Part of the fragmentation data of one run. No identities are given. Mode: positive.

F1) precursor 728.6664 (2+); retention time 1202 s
58.065 (26) 58.322 (12) 59.061 (25) 59.601 (10) 60.081 (123) 62.905 (13) 67.941 (11) 75.170 (12) 81.070 (13) 83.086 (14) 95.086 (16) 102.535 (12) 105.070 (421) 116.507 (13) 117.070 (48) 122.096 (70) 131.086 (69) 145.101 (27) 159.117 (16) 183.728 (12) 187.148 (18) 319.047 (13) 355.299 (39) 382.384 (25) 384.276 (16) 384.326 (366) 386.341 (999) 401.351 (159) 403.368 (177) 449.130 (13) 505.178 (13) 665.594 (37) 669.633 (21) 688.392 (15)

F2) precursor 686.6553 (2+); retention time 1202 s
69.070 (11) 81.070 (12) 83.085 (12) 91.991 (19) 95.085 (13) 105.070 (595) 106.073 (60) 109.101 (11) 117.070 (36) 118.073 (12) 120.081 (16) 121.100 (10) 122.097 (63) 131.085 (56) 132.089 (17) 135.117 (10) 145.101 (26) 146.104 (15) 193.268 (10) 294.279 (20) 355.298 (29) 356.301 (24) 358.309 (41) 368.305 (11) 384.326 (139) 385.329 (226) 386.341 (999) 387.345 (416) 387.397 (15) 401.352 (58) 402.355 (78) 403.367 (155) 404.372 (77) 554.620 (10) 668.620 (17)

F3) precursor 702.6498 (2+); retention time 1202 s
81.070 (23) 83.085 (24) 91.054 (24) 95.085 (32) 105.070 (428) 106.073 (66) 109.101 (27) 117.070 (204) 118.073 (44) 120.081 (34) 122.096 (73) 131.085 (272) 132.089 (67) 143.085 (29) 145.101 (122) 146.104 (30) 159.117 (44) 171.116 (24) 173.132 (41) 187.148 (34) 201.163 (49) 215.179 (23) 272.203 (25) 355.298 (133) 356.303 (152) 358.310 (275) 367.299 (35) 368.303 (52) 375.336 (68) 384.325 (824) 385.328 (999) 386.337 (23) 401.352 (371) 402.355 (411) 639.578 (30) 666.598 (157)

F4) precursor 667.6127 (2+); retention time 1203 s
51.535 (32) 54.474 (43) 70.168 (42) 76.719 (39) 83.085 (76) 100.112 (528) 101.115 (170) 105.070 (999) 117.070 (108) 117.138 (179) 122.096 (82) 131.085 (146) 131.432 (39) 133.808 (41) 145.101 (98) 211.283 (43) 259.454 (44) 271.874 (41) 355.300 (78) 365.361 (106) 366.367 (95) 367.374 (108) 381.384 (215) 382.386 (406) 383.393 (373) 384.327 (430) 384.401 (399) 385.404 (238) 386.341 (973) 401.351 (55) 403.367 (45) 406.398 (48) 484.016 (50) 597.573 (48) 649.651 (592)

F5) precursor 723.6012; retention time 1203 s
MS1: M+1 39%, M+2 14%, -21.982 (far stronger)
59.049 (23) 59.938 (16) 74.096 (26) 103.121 (17) 723.599 (999)

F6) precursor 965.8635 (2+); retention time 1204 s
97.108 (55) 100.112 (171) 101.115 (59) 105.070 (174) 109.821 (53) 110.103 (60) 112.000 (51) 117.070 (146) 121.033 (58) 131.085 (185) 145.101 (61) 172.591 (58) 174.408 (54) 272.999 (62) 328.001 (62) 355.298 (143) 365.282 (76) 367.299 (92) 381.384 (307) 382.308 (77) 382.385 (363) 383.392 (108) 384.325 (999) 386.339 (174) 401.353 (500) 403.368 (65) 646.631 (187) 647.629 (252) 665.591 (87) 982.089 (63)

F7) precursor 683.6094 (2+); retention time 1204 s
83.086 (48) 91.054 (29) 91.999 (29) 95.085 (48) 100.112 (806) 101.115 (231) 105.070 (355) 117.070 (177) 117.138 (135) 118.142 (36) 122.096 (53) 123.117 (23) 131.085 (242) 143.085 (31) 145.101 (73) 159.117 (37) 173.133 (35) 187.148 (49) 201.164 (53) 269.187 (24) 272.202 (23) 337.289 (23) 353.177 (21) 355.298 (192) 364.355 (102) 365.360 (220) 366.364 (178) 367.298 (62) 381.383 (474) 382.386 (974) 383.390 (661) 384.325 (999) 386.342 (48) 401.351 (251) 645.635 (28) 647.635 (986)

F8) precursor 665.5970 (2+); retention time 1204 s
55.054 (27) 69.070 (13) 81.070 (10) 83.085 (45) 85.101 (10) 95.085 (10) 97.101 (11) 100.112 (968) 105.069 (21) 111.117 (11) 117.070 (17) 117.138 (245) 123.116 (10) 131.085 (16) 265.253 (14) 364.356 (227) 366.372 (206) 381.383 (999) 383.399 (977) 384.325 (21) 629.633 (18) 647.644 (653)

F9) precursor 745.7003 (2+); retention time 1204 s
54.062 (39) 59.049 (44) 60.081 (117) 77.905 (41) 83.192 (47) 85.517 (44) 91.998 (91) 105.070 (468) 106.072 (58) 107.385 (48) 117.070 (155) 122.096 (135) 131.085 (228) 145.101 (66) 187.536 (49) 201.163 (57) 215.522 (53) 264.530 (54) 355.298 (169) 356.304 (95) 367.299 (66) 384.325 (999) 385.329 (506) 386.342 (402) 387.344 (615) 400.343 (55) 401.352 (645) 402.354 (276) 403.366 (78) 404.369 (145) 665.596 (171) 668.611 (77) 713.550 (55)

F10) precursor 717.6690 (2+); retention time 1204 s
95.085 (52) 95.537 (43) 105.070 (999) 106.073 (161) 117.070 (162) 120.080 (55) 122.096 (187) 131.085 (244) 135.118 (49) 145.101 (64) 155.086 (46) 157.100 (58) 243.287 (54) 260.875 (45) 355.300 (112) 358.311 (61) 359.312 (56) 367.297 (62) 372.326 (245) 382.309 (149) 384.325 (780) 385.329 (263) 386.341 (394) 387.344 (754) 388.349 (236) 389.351 (136) 399.337 (132) 400.320 (162) 401.352 (262) 402.354 (135) 403.367 (102) 404.370 (117) 417.343 (234) 491.133 (54) 663.578 (80) 668.616 (66)

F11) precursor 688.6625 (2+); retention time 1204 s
62.804 (38) 70.854 (50) 88.942 (57) 105.070 (902) 106.073 (345) 117.069 (82) 122.096 (69) 123.099 (59) 131.085 (135) 148.236 (56) 171.360 (45) 180.486 (47) 183.787 (57) 207.715 (54) 243.092 (50) 358.309 (230) 359.314 (64) 375.335 (81) 384.325 (221) 385.328 (155) 386.338 (587) 387.344 (999) 388.348 (928) 389.350 (198) 401.352 (98) 403.369 (75) 404.367 (160) 405.374 (166) 418.772 (65) 490.776 (65)

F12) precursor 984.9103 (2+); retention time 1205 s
83.086 (12) 91.054 (11) 95.085 (21) 105.070 (171) 109.101 (12) 117.070 (104) 120.080 (11) 121.101 (11) 122.096 (28) 131.085 (162) 132.088 (10) 143.085 (19) 145.101 (64) 157.101 (16) 159.117 (29) 171.117 (14) 173.132 (25) 185.132 (12) 187.148 (24) 201.163 (22) 215.179 (25) 272.202 (10) 286.217 (22) 355.298 (133) 356.303 (28) 358.311 (19) 367.299 (49) 368.300 (15) 384.325 (999) 385.329 (283) 401.352 (552) 402.355 (163) 665.596 (176) 666.601 (105)

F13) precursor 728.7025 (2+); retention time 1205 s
50.826 (20) 58.065 (30) 59.061 (34) 60.081 (119) 64.924 (18) 77.513 (23) 84.363 (21) 105.070 (536) 109.101 (27) 112.139 (20) 117.070 (104) 120.082 (21) 122.097 (62) 131.085 (85) 137.133 (21) 145.101 (67) 154.273 (23) 178.463 (21) 187.147 (27) 251.022 (23) 355.299 (110) 367.299 (70) 384.325 (747) 386.341 (999) 401.353 (262) 403.368 (129) 647.632 (49) 665.593 (57) 673.856 (25)

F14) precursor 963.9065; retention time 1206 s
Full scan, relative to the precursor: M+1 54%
83.085 (18) 100.112 (436) 117.138 (44) 118.863 (25) 355.011 (20) 364.356 (225) 381.383 (999) 564.265 (28) 645.628 (939)

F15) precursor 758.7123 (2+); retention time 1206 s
55.071 (33) 59.552 (34) 61.261 (35) 63.270 (34) 67.965 (35) 74.096 (691) 75.117 (31) 78.432 (30) 82.743 (41) 105.070 (535) 117.070 (106) 122.096 (67) 131.085 (155) 145.101 (60) 275.723 (42) 355.297 (114) 367.299 (69) 384.325 (580) 386.341 (185) 401.351 (300) 403.366 (64) 412.358 (43) 414.373 (999) 431.398 (259) 695.632 (112)

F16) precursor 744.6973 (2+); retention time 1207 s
53.823 (29) 59.060 (75) 60.056 (40) 60.081 (155) 74.096 (92) 77.744 (29) 105.070 (508) 106.732 (30) 111.116 (31) 117.070 (142) 120.081 (31) 121.512 (28) 122.096 (115) 131.086 (157) 143.086 (42) 145.101 (43) 147.129 (28) 155.085 (41) 173.133 (39) 258.850 (28) 320.818 (32) 355.299 (169) 367.298 (58) 382.308 (84) 384.325 (962) 386.291 (52) 386.341 (999) 399.335 (63) 400.356 (99) 401.351 (429) 403.369 (230) 414.371 (57) 417.346 (56) 494.240 (38) 663.578 (86) 667.608 (68)

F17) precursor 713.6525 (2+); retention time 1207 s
53.062 (29) 59.126 (34) 60.300 (31) 60.895 (29) 67.279 (28) 71.611 (33) 81.070 (39) 89.601 (33) 91.202 (39) 91.992 (42) 97.101 (34) 105.070 (899) 117.070 (107) 118.967 (37) 124.003 (32) 131.086 (142) 145.101 (75) 188.205 (36) 192.413 (36) 229.766 (34) 355.299 (96) 367.299 (52) 384.326 (628) 386.341 (378) 387.345 (233) 401.353 (170) 403.370 (60) 404.369 (58) 412.356 (88) 414.373 (999) 431.398 (180) 556.287 (44) 695.972 (45)

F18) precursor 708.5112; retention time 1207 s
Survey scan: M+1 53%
333.060 (47) 383.143 (63) 383.400 (128) 439.202 (305) 495.265 (999) 551.328 (549) 589.226 (59) 607.392 (286) 650.434 (52) 663.451 (107)

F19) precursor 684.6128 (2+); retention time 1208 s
50.465 (51) 59.185 (52) 60.299 (64) 65.415 (56) 99.924 (70) 100.112 (343) 101.115 (152) 105.070 (524) 117.070 (174) 120.753 (71) 122.096 (83) 131.085 (312) 137.480 (61) 143.085 (77) 154.491 (70) 187.654 (65) 214.265 (62) 286.213 (69) 356.303 (190) 358.307 (76) 365.362 (140) 366.364 (104) 381.382 (131) 382.385 (394) 383.389 (340) 384.326 (979) 384.392 (236) 385.329 (999) 386.341 (181) 390.032 (64) 401.352 (129) 402.355 (354) 403.366 (106) 648.640 (501)

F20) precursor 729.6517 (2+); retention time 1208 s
54.702 (32) 56.129 (31) 58.648 (36) 60.081 (61) 60.205 (32) 95.130 (33) 105.070 (766) 106.073 (59) 114.011 (35) 117.070 (210) 122.096 (121) 131.085 (240) 145.101 (127) 155.086 (44) 193.235 (41) 201.163 (50) 355.297 (120) 356.301 (54) 368.304 (56) 384.326 (852) 385.330 (331) 386.341 (999) 387.344 (451) 401.353 (394) 402.354 (101) 403.368 (173) 404.372 (49) 412.357 (559) 414.370 (59) 429.383 (235) 666.604 (70) 670.466 (44) 693.626 (68)

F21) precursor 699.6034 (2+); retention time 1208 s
51.084 (42) 52.286 (51) 57.070 (50) 84.767 (53) 84.775 (64) 93.664 (62) 100.112 (83) 102.263 (62) 105.070 (605) 117.070 (164) 120.080 (66) 122.096 (150) 131.085 (251) 170.077 (60) 271.669 (61) 293.390 (67) 355.299 (122) 365.283 (82) 367.299 (61) 377.780 (65) 382.309 (294) 384.325 (999) 399.336 (262) 400.356 (241) 401.350 (206) 401.399 (64) 417.345 (194) 433.540 (58) 663.581 (112) 681.586 (84)

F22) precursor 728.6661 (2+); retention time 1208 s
57.070 (32) 58.065 (35) 59.534 (30) 60.056 (30) 60.081 (114) 66.282 (30) 66.969 (31) 75.525 (38) 84.086 (37) 86.881 (32) 88.403 (28) 91.991 (55) 99.964 (33) 103.190 (36) 105.070 (698) 111.498 (31) 117.070 (123) 122.097 (57) 126.704 (35) 131.085 (157) 141.070 (32) 143.086 (34) 145.101 (81) 159.117 (52) 331.937 (32) 355.297 (75) 367.298 (63) 381.381 (53) 382.386 (79) 384.325 (951) 386.341 (999) 401.353 (454) 403.365 (216) 647.637 (55) 661.199 (35) 665.595 (90)

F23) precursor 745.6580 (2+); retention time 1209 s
59.049 (58) 60.081 (154) 77.510 (59) 91.998 (111) 103.202 (49) 103.229 (47) 105.070 (512) 106.073 (96) 117.070 (131) 122.096 (105) 131.086 (208) 144.124 (52) 144.270 (51) 146.082 (51) 200.477 (53) 215.676 (48) 218.067 (47) 248.818 (49) 272.415 (70) 355.299 (161) 356.302 (76) 384.325 (999) 385.329 (477) 386.342 (405) 387.345 (542) 401.352 (541) 402.355 (196) 403.369 (92) 404.370 (70) 436.389 (50) 611.945 (52) 643.952 (50) 647.519 (53) 664.588 (64) 665.597 (212) 668.611 (77)

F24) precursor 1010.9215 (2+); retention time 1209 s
105.070 (200) 117.070 (101) 125.245 (31) 131.085 (141) 145.101 (43) 183.813 (31) 215.493 (31) 273.750 (29) 355.301 (138) 356.172 (30) 363.951 (29) 367.299 (50) 384.326 (999) 401.352 (515) 534.530 (36) 646.628 (38) 665.597 (225)

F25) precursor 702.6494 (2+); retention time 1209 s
81.070 (26) 91.998 (21) 95.086 (25) 105.070 (360) 106.073 (60) 117.070 (196) 118.073 (52) 120.081 (26) 122.096 (50) 131.085 (244) 132.089 (52) 143.085 (32) 145.101 (103) 146.104 (40) 155.086 (22) 157.102 (20) 159.116 (32) 171.116 (20) 173.132 (26) 187.147 (61) 201.164 (35) 215.179 (33) 297.219 (20) 355.299 (127) 356.301 (119) 358.310 (232) 367.298 (45) 368.302 (52) 375.338 (56) 384.325 (827) 385.329 (999) 386.339 (21) 401.352 (367) 402.356 (429) 639.579 (29) 666.599 (108)

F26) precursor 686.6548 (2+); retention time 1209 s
69.070 (15) 81.070 (18) 83.086 (17) 91.992 (17) 95.085 (33) 105.070 (747) 106.073 (126) 109.101 (15) 117.070 (81) 118.073 (17) 120.081 (19) 122.096 (95) 123.100 (15) 131.085 (96) 132.089 (20) 143.085 (18) 145.101 (39) 146.104 (16) 155.085 (18) 159.117 (19) 187.148 (15) 188.150 (19) 201.163 (14) 355.298 (33) 356.303 (44) 358.309 (69) 368.304 (23) 384.325 (251) 385.329 (336) 386.341 (999) 387.344 (718) 401.353 (74) 402.355 (126) 403.367 (130) 404.371 (112) 668.615 (24)

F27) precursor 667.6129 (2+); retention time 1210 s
55.054 (47) 59.049 (45) 83.085 (71) 95.085 (40) 100.112 (596) 101.115 (234) 105.070 (918) 109.101 (48) 117.070 (141) 117.139 (149) 118.142 (41) 122.096 (91) 131.085 (156) 143.085 (60) 145.101 (68) 179.131 (40) 329.230 (43) 355.298 (78) 355.822 (44) 364.354 (62) 365.361 (100) 366.366 (97) 367.297 (46) 367.375 (125) 381.381 (198) 382.387 (456) 383.392 (368) 384.326 (480) 384.402 (375) 385.406 (243) 386.341 (999) 401.351 (97) 403.365 (61) 484.634 (39) 633.089 (45) 649.651 (544)

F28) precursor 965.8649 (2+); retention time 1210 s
68.574 (18) 77.369 (21) 81.070 (24) 100.112 (92) 105.070 (215) 105.926 (21) 112.062 (19) 117.070 (86) 122.096 (26) 125.314 (21) 131.085 (135) 145.101 (84) 155.042 (22) 173.131 (26) 174.257 (20) 187.148 (45) 355.297 (127) 364.359 (52) 367.301 (43) 381.383 (93) 382.389 (126) 383.389 (32) 384.325 (999) 399.339 (25) 401.352 (497) 418.247 (21) 455.532 (24) 645.624 (27) 646.629 (98) 647.629 (84) 665.597 (125)

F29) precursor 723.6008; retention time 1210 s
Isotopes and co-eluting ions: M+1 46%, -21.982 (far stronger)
59.049 (41) 63.993 (14) 91.998 (38) 92.890 (20) 122.015 (17) 149.865 (18) 231.189 (19) 705.093 (20) 723.600 (999)

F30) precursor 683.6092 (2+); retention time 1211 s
55.054 (27) 81.070 (31) 83.085 (54) 91.990 (33) 95.085 (38) 97.101 (23) 100.112 (629) 101.115 (177) 105.070 (325) 117.070 (168) 117.138 (105) 118.142 (28) 122.096 (60) 131.085 (213) 143.085 (45) 145.101 (85) 159.116 (41) 173.133 (32) 187.148 (34) 201.163 (35) 257.189 (24) 353.284 (37) 355.299 (129) 364.357 (109) 365.359 (178) 366.363 (136) 367.298 (48) 381.384 (493) 382.386 (848) 383.389 (572) 384.325 (999) 386.340 (67) 401.352 (248) 645.626 (40) 647.634 (989) 665.590 (26)

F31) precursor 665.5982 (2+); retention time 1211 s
55.054 (25) 59.049 (11) 67.054 (13) 83.085 (42) 95.085 (17) 100.112 (968) 117.070 (17) 117.138 (215) 131.085 (12) 225.500 (10) 364.357 (252) 366.372 (253) 381.383 (978) 383.399 (999) 384.325 (27) 629.636 (14) 647.644 (710) 655.558 (11)

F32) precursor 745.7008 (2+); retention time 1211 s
56.159 (35) 59.049 (39) 60.056 (55) 60.081 (122) 61.016 (38) 70.287 (37) 91.991 (94) 105.070 (441) 117.070 (93) 122.096 (85) 128.042 (47) 131.085 (182) 145.101 (62) 173.132 (46) 174.248 (41) 229.196 (51) 272.538 (46) 355.298 (109) 362.063 (51) 384.325 (999) 385.330 (374) 386.340 (396) 387.343 (390) 401.354 (578) 402.354 (107) 403.366 (62) 404.370 (168) 484.666 (52) 665.602 (93) 668.615 (89)

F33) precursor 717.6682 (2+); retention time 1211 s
67.494 (39) 95.085 (62) 105.070 (999) 106.073 (121) 117.070 (111) 120.081 (69) 121.099 (52) 122.096 (147) 131.086 (267) 143.085 (40) 145.101 (87) 149.364 (42) 169.102 (51) 173.132 (67) 355.298 (132) 358.306 (50) 359.312 (45) 367.302 (70) 372.325 (182) 373.327 (45) 380.755 (46) 382.309 (152) 384.325 (837) 385.328 (225) 386.342 (335) 387.345 (508) 388.345 (131) 389.350 (104) 399.337 (139) 400.320 (117) 401.351 (263) 402.354 (143) 403.368 (67) 404.370 (119) 417.348 (194) 663.577 (90)

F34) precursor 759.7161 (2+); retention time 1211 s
54.031 (67) 58.065 (90) 59.061 (999) 68.000 (92) 73.367 (78) 74.096 (729) 89.767 (84) 105.070 (449) 106.073 (100) 110.815 (92) 111.092 (83) 131.086 (151) 214.752 (99) 220.826 (95) 301.408 (86) 312.965 (83) 355.299 (119) 356.304 (123) 370.154 (103) 384.324 (477) 385.330 (635) 401.353 (246) 402.355 (213) 414.373 (574) 415.377 (686) 432.403 (112) 635.637 (107)

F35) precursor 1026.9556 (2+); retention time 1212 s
86.025 (26) 96.823 (31) 105.070 (361) 117.070 (65) 122.096 (47) 131.085 (105) 143.909 (28) 151.277 (32) 154.209 (29) 240.164 (36) 251.262 (32) 265.353 (32) 355.300 (71) 367.444 (32) 384.326 (601) 386.341 (999) 401.350 (375) 403.368 (311) 665.589 (42) 667.616 (220)

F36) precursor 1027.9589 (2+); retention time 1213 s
83.085 (51) 85.536 (48) 104.548 (63) 105.070 (549) 106.196 (52) 108.671 (52) 110.128 (54) 111.503 (55) 117.070 (134) 122.096 (81) 131.085 (125) 201.162 (62) 286.682 (61) 311.234 (57) 355.300 (130) 384.325 (797) 385.329 (445) 386.341 (999) 387.345 (604) 401.352 (375) 402.355 (221) 403.368 (300) 404.372 (134) 434.453 (73) 667.611 (144) 668.613 (195)

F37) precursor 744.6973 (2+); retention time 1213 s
55.005 (25) 59.060 (86) 60.056 (69) 60.081 (124) 69.070 (33) 74.338 (26) 81.714 (37) 83.217 (29) 97.101 (39) 105.070 (535) 117.069 (126) 119.241 (32) 122.096 (98) 131.085 (156) 143.086 (32) 145.101 (39) 195.316 (32) 199.457 (35) 201.162 (32) 264.268 (42) 266.275 (234) 298.452 (36) 355.299 (117) 356.018 (37) 367.299 (44) 379.980 (42) 382.309 (93) 384.326 (931) 386.341 (999) 399.337 (68) 400.356 (91) 401.352 (347) 403.368 (278) 414.374 (83) 417.345 (48) 667.613 (67)

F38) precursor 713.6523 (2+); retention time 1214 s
51.732 (26) 60.318 (27) 63.740 (34) 64.252 (32) 66.036 (31) 67.863 (34) 69.056 (26) 69.070 (33) 77.282 (30) 81.696 (29) 88.947 (35) 103.164 (41) 105.070 (741) 117.070 (114) 122.096 (97) 131.086 (131) 201.002 (39) 275.822 (39) 288.085 (34) 332.927 (38) 352.902 (36) 355.298 (77) 384.325 (558) 386.342 (247) 387.345 (101) 401.351 (173) 403.367 (47) 412.356 (56) 414.372 (999) 431.398 (133)

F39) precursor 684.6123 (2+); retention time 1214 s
51.029 (64) 59.623 (60) 83.085 (88) 88.819 (72) 91.998 (92) 95.085 (80) 100.112 (350) 101.116 (156) 105.070 (662) 106.073 (118) 112.448 (63) 117.070 (248) 117.139 (77) 122.096 (92) 131.085 (189) 132.090 (77) 140.194 (71) 145.102 (131) 177.174 (71) 355.298 (233) 356.303 (149) 365.358 (72) 366.361 (101) 381.382 (94) 382.387 (519) 383.390 (429) 384.326 (999) 384.392 (167) 385.329 (998) 386.340 (313) 400.154 (82) 401.353 (255) 402.354 (316) 484.506 (82) 648.637 (558) 690.449 (91)

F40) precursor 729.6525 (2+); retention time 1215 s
52.679 (33) 53.036 (32) 53.817 (32) 54.086 (33) 60.081 (39) 60.222 (36) 70.145 (40) 91.997 (56) 105.070 (914) 106.073 (49) 109.101 (47) 117.070 (190) 122.096 (136) 131.085 (322) 143.085 (53) 145.101 (89) 159.116 (71) 187.148 (64) 201.163 (50) 355.298 (124) 356.298 (55) 383.328 (50) 384.326 (891) 385.328 (271) 386.342 (999) 387.345 (274) 395.331 (42) 401.353 (445) 402.355 (153) 403.367 (128) 412.357 (481) 414.973 (47) 429.383 (138) 621.674 (50) 693.627 (69)

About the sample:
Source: Homo sapiens
Mass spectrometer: Thermo Q Exactive Orbitrap
Sample: time: 24 hours; method: reversed phase C30, positive mode; strain: A549; genotype: wild type; treatment: 13C3 serine tracer; material: lung cancer cells
Dataset: Compare lipid homeostasis in two distinct non-small cell lung cancer cell lines
Accession: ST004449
